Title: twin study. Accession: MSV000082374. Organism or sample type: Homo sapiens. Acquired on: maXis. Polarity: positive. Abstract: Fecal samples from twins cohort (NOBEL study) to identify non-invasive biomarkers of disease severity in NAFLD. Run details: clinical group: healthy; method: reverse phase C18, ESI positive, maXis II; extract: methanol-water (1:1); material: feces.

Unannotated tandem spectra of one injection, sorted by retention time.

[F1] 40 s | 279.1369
{84.0451, 13%} {91.0528, 12%} {116.0718, 12%} {119.0482, 11%} {120.0795, 6%} {121.0597, 9%} {129.0990, 7%} {136.0469, 9%} {136.0761, 63%} {137.0845, 10%} {141.1015, 35%} {169.1338, 11%} {182.0820, 7%} {187.1042, 10%} {196.0934, 12%} {215.1393, 85%} {216.1431, 23%} {233.1333, 23%} {234.1466, 10%} {235.1444, 16%} {236.1189, 7%} {256.1747, 7%} {261.1243, 7%} {262.1057, 9%} {263.1104, 10%} {264.1266, 10%} {277.1277, 11%} {279.1369, 100%}

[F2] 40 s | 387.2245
{86.0997, 4%} {95.0657, 4%} {140.1418, 4%} {143.1188, 18%} {156.0742, 8%} {171.1115, 6%} {181.1039, 6%} {185.1250, 4%} {186.1121, 11%} {187.1078, 10%} {200.0917, 5%} {202.0838, 6%} {203.1512, 5%} {214.1165, 6%} {215.1337, 5%} {217.1184, 100%} {218.1254, 13%} {219.8983, 4%} {227.1379, 5%} {272.1649, 6%} {285.9972, 5%} {299.1518, 5%} {341.1141, 7%} {358.6819, 6%} {371.0484, 5%} {371.1581, 9%} {385.1703, 6%} {385.2219, 6%}

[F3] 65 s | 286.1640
{84.0452, 15%} {86.0947, 12%} {112.0852, 12%} {116.0712, 9%} {117.0699, 17%} {120.0786, 8%} {129.1014, 8%} {141.0991, 9%} {143.1186, 100%} {144.1008, 10%} {144.1212, 15%} {151.1194, 12%} {163.0896, 8%} {167.0808, 12%} {169.0657, 14%} {170.0509, 12%} {189.0199, 8%} {201.1110, 14%} {202.0156, 11%} {204.0975, 11%} {243.2317, 12%} {245.1281, 10%} {249.0740, 12%} {253.1571, 15%} {254.1596, 10%} {272.1779, 10%} {276.0842, 9%} {281.0530, 11%}

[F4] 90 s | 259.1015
{86.0874, 5%} {102.0528, 5%} {114.0551, 10%} {115.0938, 5%} {129.1044, 6%} {130.0825, 6%} {131.0706, 7%} {142.0719, 6%} {156.0371, 5%} {157.0226, 5%} {184.0707, 85%} {185.0562, 5%} {188.1010, 6%} {200.1169, 8%} {202.0817, 100%} {206.1071, 6%} {213.1221, 4%} {213.2087, 5%} {213.9671, 6%} {221.1257, 5%} {223.7939, 6%} {230.1466, 10%} {231.9881, 6%} {237.1463, 5%} {242.0836, 5%} {244.1011, 5%} {251.8607, 5%} {257.2527, 6%}

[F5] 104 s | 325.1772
{86.0944, 6%} {98.0584, 4%} {123.0433, 3%} {136.0739, 3%} {150.0532, 4%} {161.1046, 4%} {168.1161, 3%} {170.0592, 3%} {176.0042, 3%} {177.0649, 3%} {189.1004, 3%} {207.1077, 14%} {208.1224, 5%} {209.1292, 3%} {226.1128, 3%} {229.1781, 3%} {248.1386, 3%} {270.1271, 3%} {278.0962, 4%} {283.1590, 4%} {287.0636, 3%} {306.1482, 3%} {306.2697, 3%} {309.0107, 4%} {314.1773, 3%} {315.6743, 5%} {323.1360, 4%} {325.1754, 100%}

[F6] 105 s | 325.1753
{82.0607, 5%} {95.0580, 7%} {107.0454, 5%} {117.0670, 6%} {131.0768, 5%} {136.0743, 7%} {152.0651, 7%} {165.0332, 6%} {182.0812, 7%} {184.0748, 5%} {192.0721, 6%} {207.1141, 34%} {208.1119, 10%} {209.1315, 5%} {210.0845, 5%} {211.1076, 5%} {220.8085, 5%} {226.1487, 7%} {233.0380, 6%} {242.0965, 5%} {261.0055, 5%} {270.0753, 7%} {273.0344, 5%} {286.1433, 5%} {292.0764, 5%} {309.0107, 10%} {319.1484, 8%} {325.1769, 100%}

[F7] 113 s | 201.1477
{79.0523, 10%} {84.0804, 7%} {86.0945, 100%} {87.0892, 11%} {94.0737, 10%} {98.9749, 7%} {103.0721, 11%} {112.0865, 43%} {113.0874, 12%} {129.0557, 12%} {132.1026, 27%} {135.9436, 6%} {136.9872, 9%} {140.0890, 12%} {143.9944, 7%} {157.1122, 35%} {158.0104, 9%} {158.9507, 7%} {159.0918, 13%} {159.9590, 7%} {173.9838, 7%} {174.1330, 24%} {175.1141, 11%} {183.1490, 10%} {184.1340, 10%} {185.1206, 7%} {188.1319, 13%} {201.1470, 8%}

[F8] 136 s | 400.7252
{84.0424, 19%} {84.0824, 24%} {86.0786, 13%} {101.0702, 35%} {120.0787, 100%} {129.0991, 17%} {130.0585, 14%} {132.0978, 17%} {136.0731, 13%} {147.0770, 22%} {148.0829, 17%} {152.0692, 12%} {153.0431, 12%} {157.0940, 14%} {213.0868, 12%} {215.1035, 16%} {215.1375, 44%} {219.1482, 56%} {226.1237, 12%} {232.1391, 15%} {234.1468, 12%} {245.1081, 15%} {247.1457, 32%} {278.1333, 15%} {312.1668, 24%} {327.1924, 18%} {362.1650, 15%} {377.2145, 14%}

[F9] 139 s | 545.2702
{86.0961, 9%} {115.0879, 5%} {120.0774, 10%} {136.0750, 18%} {147.0744, 16%} {185.0911, 5%} {187.1060, 9%} {187.1419, 5%} {199.1185, 5%} {213.0870, 5%} {215.1343, 5%} {216.1429, 5%} {227.1014, 8%} {231.1010, 11%} {244.1294, 100%} {245.1228, 15%} {318.1288, 8%} {358.1713, 8%} {384.2346, 6%} {444.2430, 6%} {456.2236, 15%} {457.2071, 6%} {523.2520, 6%} {527.7449, 5%} {536.7565, 23%} {537.2596, 9%} {542.2859, 4%} {543.3105, 11%}

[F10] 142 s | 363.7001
{86.0948, 29%} {103.0521, 10%} {117.0551, 8%} {120.0525, 10%} {120.0784, 100%} {121.0862, 8%} {129.0675, 12%} {129.0999, 19%} {132.1042, 9%} {136.0749, 23%} {143.1213, 13%} {147.0715, 12%} {157.1043, 8%} {163.0851, 8%} {172.1183, 7%} {183.0869, 7%} {195.0676, 9%} {205.0960, 8%} {207.1112, 11%} {219.1523, 13%} {221.1268, 17%} {233.0905, 8%} {253.1678, 10%} {275.1432, 9%} {295.1599, 13%} {302.1899, 8%} {321.1612, 9%} {362.1778, 10%}

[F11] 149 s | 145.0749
{75.0832, 1%} {91.0509, 1%} {98.0584, 1%} {117.1306, 1%} {128.0470, 20%} {129.0513, 3%} {130.0268, 1%} {137.0068, 1%} {145.0753, 100%}

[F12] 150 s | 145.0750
{115.0460, 2%} {117.0641, 2%} {128.0469, 12%} {145.0745, 100%}

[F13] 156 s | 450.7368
{86.0949, 61%} {110.0683, 6%} {120.0795, 15%} {128.1071, 5%} {129.1001, 8%} {130.0599, 6%} {148.0640, 5%} {157.1319, 7%} {173.1273, 50%} {174.1297, 10%} {188.0702, 5%} {201.1233, 19%} {201.1521, 6%} {216.1014, 5%} {227.1014, 7%} {229.1212, 9%} {230.0818, 5%} {245.1135, 100%} {246.1173, 9%} {280.1682, 5%} {298.1379, 5%} {305.1175, 5%} {314.2134, 7%} {343.1582, 22%} {348.1917, 5%} {371.1635, 6%} {382.2719, 6%} {428.2640, 8%}

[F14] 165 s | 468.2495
{120.0794, 8%} {165.0578, 4%} {166.0768, 4%} {180.1019, 5%} {195.0943, 5%} {196.0968, 5%} {197.1060, 11%} {198.1015, 6%} {209.1076, 5%} {210.1158, 11%} {211.1220, 18%} {212.1225, 17%} {224.1259, 4%} {225.1375, 10%} {226.1359, 9%} {256.1182, 9%} {269.1264, 15%} {271.1390, 18%} {272.1405, 14%} {284.1418, 10%} {285.1570, 23%} {286.1590, 18%} {343.1641, 11%} {344.1708, 100%} {345.1710, 38%} {346.1805, 4%} {466.2615, 4%} {468.2501, 53%}

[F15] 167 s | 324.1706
{109.0986, 6%} {119.0860, 6%} {120.0782, 10%} {121.0621, 7%} {126.0931, 8%} {149.0713, 7%} {167.0775, 6%} {182.0971, 6%} {191.0793, 6%} {192.9923, 6%} {197.0734, 6%} {205.0738, 6%} {207.0984, 6%} {215.1172, 6%} {222.0849, 9%} {231.1525, 8%} {235.0842, 11%} {236.0905, 8%} {238.1108, 7%} {251.1175, 76%} {252.1256, 77%} {253.1322, 8%} {254.0233, 7%} {277.0887, 6%} {279.1103, 25%} {308.1539, 7%} {322.1659, 7%} {324.1720, 100%}

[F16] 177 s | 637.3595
{164.0719, 14%} {211.1222, 14%} {227.1171, 14%} {269.1277, 23%} {270.1327, 18%} {285.1585, 18%} {299.1417, 76%} {301.1611, 23%} {313.1537, 16%} {331.1677, 14%} {332.1806, 15%} {333.1849, 18%} {343.1567, 16%} {344.1760, 21%} {346.1939, 16%} {358.1535, 25%} {359.1600, 55%} {360.1650, 17%} {387.1915, 81%} {466.2351, 71%} {467.2408, 18%} {468.2422, 35%} {512.2808, 33%} {513.2866, 55%} {591.3159, 100%} {592.3254, 36%} {593.3380, 45%} {594.3356, 14%}

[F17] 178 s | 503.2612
{86.1016, 7%} {108.0824, 11%} {109.1008, 14%} {119.0850, 14%} {121.1011, 11%} {131.0836, 7%} {141.0863, 6%} {147.1156, 6%} {171.1131, 20%} {181.0994, 10%} {185.1271, 8%} {193.1335, 9%} {194.0799, 11%} {213.1655, 7%} {227.1338, 8%} {267.2154, 6%} {286.1576, 6%} {302.2027, 6%} {342.8745, 6%} {357.0704, 7%} {413.1370, 7%} {415.2015, 8%} {451.3282, 6%} {479.1613, 6%} {484.1930, 7%} {487.3388, 7%} {501.2672, 7%} {503.2649, 100%}

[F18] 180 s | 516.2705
{121.0956, 22%} {169.0787, 22%} {171.1176, 26%} {186.1400, 16%} {199.0920, 14%} {206.0994, 16%} {210.0925, 14%} {212.1124, 21%} {213.0992, 14%} {224.0609, 16%} {227.1172, 16%} {241.0987, 20%} {251.1017, 16%} {261.1575, 15%} {271.1106, 60%} {273.1225, 45%} {285.1258, 29%} {289.1202, 20%} {289.1467, 16%} {301.1554, 15%} {331.1298, 30%} {333.1399, 29%} {345.1447, 63%} {389.1652, 35%} {390.1783, 26%} {444.2162, 14%} {470.2309, 100%} {471.2330, 37%}

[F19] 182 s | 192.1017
{95.0483, 3%} {111.0411, 3%} {115.0525, 3%} {117.0631, 4%} {119.0446, 3%} {119.0825, 3%} {120.0398, 2%} {122.0565, 2%} {134.0147, 4%} {136.0720, 15%} {145.0506, 4%} {145.1054, 2%} {146.0587, 32%} {147.0402, 3%} {148.0757, 8%} {150.0101, 3%} {164.0684, 100%} {165.0711, 10%} {184.0526, 3%} {192.1013, 30%}

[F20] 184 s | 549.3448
{137.0770, 3%} {164.0709, 7%} {195.0933, 4%} {196.0981, 4%} {197.1083, 5%} {210.1174, 4%} {211.1209, 5%} {224.1339, 4%} {225.1382, 28%} {226.1443, 11%} {239.1550, 12%} {240.1610, 3%} {241.1666, 5%} {242.1676, 4%} {251.1195, 3%} {266.1453, 4%} {269.1261, 6%} {271.1494, 3%} {281.1623, 3%} {285.1601, 7%} {299.1755, 100%} {300.1823, 58%} {301.1905, 11%} {423.2477, 7%} {424.2611, 8%} {425.2703, 17%} {547.3284, 31%} {549.3459, 70%}

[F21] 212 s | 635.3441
{197.1086, 2%} {211.1227, 2%} {245.1262, 3%} {273.1502, 2%} {299.1380, 11%} {300.1445, 3%} {301.1546, 6%} {302.1561, 2%} {317.1538, 2%} {318.1596, 2%} {332.1752, 3%} {333.1820, 7%} {334.1851, 3%} {346.1917, 16%} {347.1966, 3%} {348.2078, 5%} {392.1951, 3%} {405.2035, 4%} {406.2142, 6%} {407.2122, 2%} {421.2315, 2%} {447.2136, 2%} {464.2170, 15%} {465.2238, 12%} {466.2294, 4%} {589.3021, 100%} {590.3040, 36%} {591.3065, 7%}

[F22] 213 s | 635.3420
{197.0722, 2%} {256.1188, 2%} {299.1385, 8%} {300.1467, 2%} {301.1528, 7%} {302.1537, 2%} {316.1455, 2%} {318.1576, 3%} {332.1766, 3%} {333.1828, 7%} {334.1836, 3%} {346.1907, 13%} {347.1939, 3%} {348.2060, 7%} {392.1974, 5%} {393.1999, 2%} {404.1966, 2%} {405.2020, 2%} {406.2126, 5%} {418.2050, 2%} {421.2372, 2%} {464.2137, 20%} {465.2229, 14%} {466.2315, 7%} {587.2890, 2%} {589.3022, 100%} {590.3035, 35%} {591.3089, 7%}

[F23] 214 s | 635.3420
{221.0993, 10%} {251.1350, 9%} {295.1165, 10%} {299.1402, 39%} {301.1517, 18%} {304.1764, 13%} {330.1663, 13%} {331.1185, 12%} {332.1757, 20%} {333.1795, 14%} {334.1875, 11%} {335.1891, 11%} {346.1945, 58%} {347.1980, 19%} {348.2219, 11%} {379.1901, 14%} {392.1967, 26%} {406.2115, 28%} {407.2133, 17%} {421.2377, 15%} {464.2196, 62%} {465.2224, 30%} {466.2525, 14%} {587.2743, 14%} {589.3039, 100%} {589.3603, 10%} {590.3051, 57%} {591.3200, 25%}

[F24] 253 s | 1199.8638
{357.2775, 2%} {415.2807, 100%} {416.2839, 25%} {417.2856, 4%} {433.2911, 14%} {434.2950, 4%} {807.5731, 21%} {808.5757, 10%} {809.5834, 3%}

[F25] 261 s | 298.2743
{83.0832, 2%} {119.0837, 4%} {123.1130, 4%} {141.1242, 3%} {149.1373, 3%} {171.9739, 2%} {175.1547, 4%} {179.0549, 3%} {208.0895, 3%} {223.1689, 2%} {238.2486, 8%} {238.8850, 2%} {251.2460, 2%} {252.2692, 12%} {253.2605, 4%} {255.1579, 3%} {257.1115, 2%} {257.1708, 4%} {257.2440, 3%} {261.2203, 4%} {263.2482, 2%} {273.1385, 2%} {275.2453, 4%} {279.2275, 10%} {280.2606, 11%} {281.2679, 3%} {282.2800, 3%} {298.2754, 100%}

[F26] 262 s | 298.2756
{95.0846, 6%} {154.1594, 7%} {189.2212, 5%} {190.9627, 5%} {207.2070, 7%} {233.2322, 8%} {235.0825, 6%} {237.2180, 7%} {238.2514, 17%} {239.2622, 6%} {247.1605, 6%} {251.2386, 7%} {252.1369, 6%} {252.2446, 8%} {252.2689, 18%} {261.2261, 7%} {262.2187, 7%} {262.2535, 5%} {263.2446, 9%} {267.0883, 6%} {267.1655, 5%} {270.1703, 7%} {279.2328, 15%} {281.2359, 8%} {283.0399, 5%} {295.1709, 7%} {296.7267, 5%} {298.2748, 100%}

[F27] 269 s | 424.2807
{79.0501, 6%} {84.0428, 11%} {84.0767, 5%} {98.9836, 4%} {130.0753, 5%} {167.0328, 4%} {169.1024, 4%} {185.1289, 5%} {209.0795, 5%} {233.1070, 5%} {235.1274, 3%} {237.0554, 5%} {243.1749, 3%} {252.2181, 5%} {252.2709, 87%} {253.2788, 4%} {270.2761, 5%} {285.1748, 6%} {298.9860, 6%} {301.1979, 5%} {324.0145, 5%} {333.2450, 8%} {375.1400, 4%} {389.0940, 3%} {401.6877, 4%} {406.2684, 28%} {422.2916, 7%} {424.2838, 100%}

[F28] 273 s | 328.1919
{85.1020, 13%} {101.0745, 11%} {103.0530, 82%} {107.0664, 13%} {131.0264, 10%} {131.0473, 100%} {132.0511, 21%} {132.0820, 9%} {152.1062, 15%} {161.0609, 57%} {162.0660, 26%} {172.9483, 8%} {187.0762, 20%} {189.0913, 11%} {201.0930, 16%} {209.0782, 8%} {210.9728, 8%} {237.0867, 10%} {255.1553, 18%} {265.1296, 5%} {282.2786, 9%} {283.2428, 8%} {293.2096, 12%} {294.2126, 14%} {304.1177, 10%} {306.1323, 17%} {326.0191, 9%} {328.1952, 87%}

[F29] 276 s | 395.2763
{84.0799, 8%} {99.0511, 7%} {120.0121, 10%} {138.9388, 13%} {175.1492, 8%} {226.0757, 6%} {259.2357, 8%} {282.1003, 6%} {295.0858, 7%} {315.2057, 9%} {339.1224, 5%} {342.7678, 11%} {344.2654, 8%} {347.1761, 9%} {356.0702, 7%} {364.6897, 12%} {390.1911, 4%} {393.1831, 6%} {395.2794, 100%}

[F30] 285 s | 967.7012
{455.3568, 2%} {456.3552, 4%} {477.3339, 2%} {495.3448, 100%} {496.3480, 31%} {497.3516, 6%} {513.3572, 3%} {514.3619, 1%} {967.6990, 11%}

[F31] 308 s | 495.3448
{98.9784, 5%} {117.0457, 5%} {123.1123, 4%} {144.0947, 4%} {150.1028, 4%} {156.1368, 4%} {161.1343, 4%} {176.9871, 5%} {184.0715, 7%} {186.1375, 4%} {196.0043, 5%} {201.0153, 4%} {201.0447, 5%} {209.0874, 4%} {210.9460, 4%} {252.0931, 4%} {263.1936, 4%} {309.1265, 5%} {327.2960, 6%} {393.0471, 4%} {446.2581, 5%} {456.3302, 5%} {459.3089, 5%} {476.3351, 4%} {477.3396, 10%} {483.8396, 5%} {493.2316, 5%} {495.3454, 100%}

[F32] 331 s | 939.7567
{321.2120, 21%} {322.2113, 5%} {339.2219, 100%} {340.2244, 15%} {341.2235, 3%} {343.2196, 1%} {345.2404, 7%} {357.2322, 88%} {358.2363, 15%} {359.2360, 3%} {361.2264, 2%} {375.2428, 27%} {376.2452, 6%} {639.3611, 1%} {639.4901, 75%} {640.4937, 26%} {641.4956, 4%} {642.5092, 1%}

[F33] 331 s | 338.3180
{97.0998, 1%} {139.1074, 1%} {266.2932, 1%} {268.3009, 27%} {269.3052, 2%} {310.3199, 1%} {323.2560, 2%} {336.3009, 1%} {338.3177, 100%}

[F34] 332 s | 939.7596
{239.9940, 2%} {261.1467, 2%} {321.2116, 26%} {322.2213, 3%} {323.2363, 2%} {324.3258, 2%} {339.2220, 99%} {339.7469, 2%} {340.2248, 9%} {341.2285, 6%} {343.2080, 2%} {345.2411, 7%} {355.2157, 3%} {357.2330, 86%} {358.2371, 19%} {362.2398, 2%} {365.7205, 2%} {371.2065, 2%} {375.2444, 25%} {376.2455, 6%} {457.2926, 3%} {509.3536, 2%} {579.7085, 2%} {638.4750, 2%} {639.4893, 100%} {640.4938, 37%} {641.4996, 8%} {643.4931, 3%}

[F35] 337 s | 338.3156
{76.0389, 5%} {84.0866, 4%} {85.1048, 5%} {110.0806, 4%} {124.0494, 14%} {126.0625, 8%} {137.1333, 4%} {138.0653, 5%} {139.0718, 15%} {140.0844, 3%} {141.0655, 7%} {152.0814, 8%} {155.9691, 4%} {166.0943, 3%} {231.0532, 4%} {243.1489, 4%} {250.1417, 4%} {267.0330, 2%} {267.2828, 4%} {268.2619, 2%} {268.2992, 44%} {269.2944, 10%} {270.3076, 3%} {296.3038, 3%} {308.2914, 3%} {308.3162, 3%} {336.3032, 100%} {338.3157, 70%}

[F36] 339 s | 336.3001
{92.0652, 11%} {120.0887, 9%} {126.0688, 8%} {134.9953, 10%} {137.1281, 6%} {139.0750, 7%} {177.1215, 6%} {191.0250, 5%} {203.1049, 6%} {224.0769, 5%} {227.1302, 5%} {239.1956, 4%} {254.2791, 5%} {256.1404, 9%} {266.2830, 5%} {268.2982, 50%} {269.2995, 8%} {293.2418, 6%} {309.3095, 11%} {334.3362, 7%} {336.3033, 100%}

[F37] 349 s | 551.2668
{376.1689, 5%} {379.1825, 6%} {391.1886, 7%} {405.1738, 7%} {405.2083, 6%} {407.1824, 5%} {407.2213, 7%} {408.2270, 8%} {419.1822, 6%} {421.2108, 6%} {421.2368, 13%} {422.2497, 7%} {435.2089, 6%} {436.2226, 10%} {448.1970, 7%} {449.2377, 11%} {451.2451, 6%} {463.2111, 6%} {479.2133, 7%} {480.2535, 8%} {495.2671, 12%} {496.2771, 8%} {507.2398, 13%} {523.2662, 17%} {535.2334, 10%} {536.2402, 8%} {537.2390, 11%} {551.2655, 100%}

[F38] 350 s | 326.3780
{83.0801, 4%} {170.9912, 4%} {176.2287, 2%} {186.2221, 27%} {219.2225, 5%} {262.2780, 5%} {267.2841, 3%} {268.2968, 3%} {300.1497, 6%} {303.0144, 5%} {326.3792, 100%}

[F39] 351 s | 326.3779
{85.1018, 5%} {105.0642, 3%} {123.1135, 3%} {135.1203, 2%} {137.0999, 4%} {146.0090, 3%} {176.1024, 4%} {186.2216, 11%} {197.1259, 2%} {199.0721, 3%} {221.1010, 3%} {237.1085, 2%} {239.2299, 2%} {261.2191, 3%} {292.1917, 3%} {299.2381, 3%} {308.2903, 2%} {310.1601, 1%} {317.2005, 2%} {324.3383, 5%} {326.3793, 100%}

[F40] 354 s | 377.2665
{96.0894, 7%} {105.0681, 6%} {131.0129, 5%} {151.1452, 6%} {158.0977, 6%} {161.1294, 4%} {165.0898, 8%} {180.9792, 6%} {181.0319, 7%} {199.1458, 8%} {239.0961, 5%} {246.9389, 5%} {264.2469, 5%} {267.1314, 5%} {331.2540, 5%} {337.2062, 5%} {338.2011, 5%} {338.2865, 6%} {339.1759, 4%} {343.2223, 3%} {359.3049, 7%} {361.3151, 3%} {375.2883, 4%} {377.2672, 100%}

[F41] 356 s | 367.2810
{124.0840, 9%} {227.1377, 6%} {268.2801, 7%} {298.1267, 10%} {300.2610, 7%} {301.2110, 5%} {307.2118, 8%} {311.1905, 7%} {351.3255, 10%} {365.1313, 9%} {365.2981, 7%} {365.3357, 7%} {367.2801, 100%}

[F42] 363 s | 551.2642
{349.1426, 4%} {352.1837, 3%} {362.1550, 3%} {363.1634, 4%} {377.1780, 7%} {378.1843, 6%} {379.1938, 7%} {391.1851, 4%} {393.2091, 7%} {394.2088, 5%} {406.1809, 6%} {407.2241, 16%} {409.2306, 9%} {420.1893, 3%} {421.2001, 12%} {422.2061, 7%} {434.2103, 3%} {435.2136, 14%} {436.2322, 8%} {437.2691, 4%} {451.2561, 4%} {463.2125, 13%} {464.2148, 5%} {481.2619, 7%} {508.2516, 5%} {509.2605, 10%} {523.2675, 14%} {551.2640, 100%}

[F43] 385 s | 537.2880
{142.0245, 19%} {377.1782, 9%} {378.1847, 5%} {379.1911, 5%} {391.1997, 10%} {392.2044, 5%} {393.2006, 6%} {395.3648, 5%} {405.2096, 13%} {406.2086, 11%} {407.2295, 14%} {419.1909, 5%} {420.2336, 9%} {421.2401, 20%} {422.2443, 21%} {433.2024, 7%} {435.2181, 5%} {435.2484, 6%} {436.2595, 5%} {437.2731, 9%} {449.2341, 6%} {493.2240, 8%} {508.2415, 5%} {509.2918, 23%} {510.2960, 9%} {521.2546, 7%} {522.2681, 9%} {537.2877, 100%}

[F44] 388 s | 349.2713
{91.0527, 50%} {95.0856, 59%} {107.0835, 53%} {119.0857, 100%} {135.1150, 74%} {149.1327, 91%} {152.0732, 74%} {153.9659, 94%} {156.0739, 74%} {179.1864, 79%} {196.0647, 85%} {227.0931, 59%} {347.1281, 38%} {347.3417, 56%}

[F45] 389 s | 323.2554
{81.0726, 9%} {83.0883, 18%} {91.0565, 10%} {97.0674, 11%} {97.1000, 10%} {99.0800, 19%} {109.0966, 18%} {110.0997, 9%} {111.1179, 12%} {133.0992, 20%} {139.1091, 17%} {149.1315, 22%} {151.1095, 11%} {151.1422, 11%} {160.0767, 9%} {165.1621, 9%} {169.1141, 12%} {185.1515, 11%} {193.1511, 11%} {217.2020, 11%} {245.2294, 26%} {249.2196, 15%} {263.2329, 17%} {263.2519, 14%} {264.2444, 10%} {277.2149, 11%} {294.2656, 10%} {323.2578, 100%}

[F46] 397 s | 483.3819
{80.0480, 6%} {83.0822, 4%} {119.0838, 2%} {130.0630, 4%} {135.9736, 3%} {137.0928, 5%} {162.0251, 4%} {171.0355, 4%} {191.0974, 5%} {211.1252, 3%} {222.1222, 3%} {252.1455, 2%} {267.2654, 3%} {278.2254, 5%} {339.2290, 5%} {367.2988, 5%} {381.2244, 4%} {397.2625, 3%} {397.3106, 4%} {409.2596, 4%} {413.3516, 2%} {439.2603, 3%} {453.3722, 3%} {463.3796, 3%} {469.3665, 4%} {481.2622, 3%} {481.3628, 45%} {483.3796, 100%}

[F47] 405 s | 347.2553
{111.1141, 9%} {202.8984, 4%} {207.1136, 6%} {217.1099, 5%} {254.2530, 6%} {285.2578, 3%} {299.1542, 4%} {345.1764, 11%} {345.3589, 4%} {347.2539, 100%}

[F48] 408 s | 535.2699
{142.0245, 6%} {388.1612, 3%} {389.1769, 8%} {402.1840, 6%} {403.1943, 13%} {404.2010, 5%} {417.1999, 3%} {418.2157, 14%} {419.2221, 6%} {431.2209, 3%} {432.1925, 4%} {433.2345, 10%} {434.2424, 3%} {446.2050, 4%} {447.2122, 15%} {448.2214, 4%} {448.2558, 7%} {461.2385, 6%} {462.2379, 6%} {463.2829, 5%} {464.2881, 3%} {476.2557, 14%} {477.2250, 3%} {477.2672, 4%} {505.2240, 4%} {507.2717, 4%} {520.2463, 4%} {535.2719, 100%}

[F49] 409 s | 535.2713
{142.0262, 4%} {389.1780, 6%} {390.1792, 3%} {403.1960, 9%} {404.2030, 8%} {417.2098, 8%} {418.2137, 10%} {419.2230, 7%} {431.1836, 3%} {432.1979, 4%} {432.2326, 4%} {433.2393, 12%} {434.2403, 5%} {446.2165, 3%} {447.2213, 9%} {447.2517, 7%} {448.2239, 3%} {461.2334, 10%} {462.2390, 4%} {463.2855, 8%} {464.2948, 3%} {476.2545, 12%} {477.2250, 3%} {477.2581, 5%} {492.2545, 4%} {507.2801, 3%} {508.2803, 3%} {535.2705, 100%}

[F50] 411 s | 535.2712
{142.0264, 4%} {388.1709, 3%} {389.1799, 3%} {403.1909, 6%} {404.2061, 7%} {405.2014, 4%} {417.2029, 10%} {418.2125, 5%} {419.2247, 5%} {431.2310, 3%} {432.1825, 4%} {432.2334, 4%} {433.2349, 10%} {434.2419, 3%} {446.2101, 4%} {447.2202, 12%} {447.2528, 8%} {448.2160, 4%} {448.2610, 7%} {461.2348, 7%} {462.2346, 5%} {463.2892, 6%} {476.2593, 19%} {477.2663, 7%} {492.2439, 3%} {507.2697, 6%} {520.2403, 3%} {535.2713, 100%}

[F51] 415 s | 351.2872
{90.0500, 1%} {109.0960, 2%} {123.0779, 1%} {143.0886, 2%} {174.9883, 1%} {179.1417, 1%} {181.1154, 1%} {198.9810, 2%} {275.2009, 2%} {281.1161, 1%} {309.3104, 1%} {331.2232, 1%} {349.1981, 3%} {349.2690, 11%} {351.2879, 100%}
